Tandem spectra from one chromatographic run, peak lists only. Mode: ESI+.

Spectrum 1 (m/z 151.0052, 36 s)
  86.993=0.08
  87.004=0.22
  100.024=0.43
  105.003=0.23
  113.964=0.09
  118.035=0.15
  118.984=0.10
  127.989=0.08
  128.019=1.00
  146.030=0.18

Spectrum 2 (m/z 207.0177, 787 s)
  115.964=1.00
  116.972=0.09
  133.975=0.46
  148.087=0.03
  156.991=0.18
  165.114=0.04
  165.991=0.07
  184.002=0.14
  190.098=0.03
  207.018=0.04

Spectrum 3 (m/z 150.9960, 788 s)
  77.999=0.19
  87.004=1.00
  96.009=0.04
  99.014=0.05
  110.020=0.42
  113.964=0.62
  128.019=0.03
  131.974=0.32

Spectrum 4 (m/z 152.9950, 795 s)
  88.004=0.19
  88.953=0.16
  89.002=1.00
  98.007=0.60
  100.015=0.28
  111.968=0.70
  112.018=0.61
  117.960=0.22
  129.979=0.35
  135.970=0.17

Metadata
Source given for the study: environmental samples
Acquired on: Q Exactive
Study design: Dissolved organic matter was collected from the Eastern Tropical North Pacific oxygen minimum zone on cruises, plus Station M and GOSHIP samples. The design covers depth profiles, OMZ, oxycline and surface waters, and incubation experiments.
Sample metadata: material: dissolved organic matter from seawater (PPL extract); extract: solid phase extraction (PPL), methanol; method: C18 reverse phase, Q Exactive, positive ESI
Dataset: Lab ETNP 2017 and 2018
MassIVE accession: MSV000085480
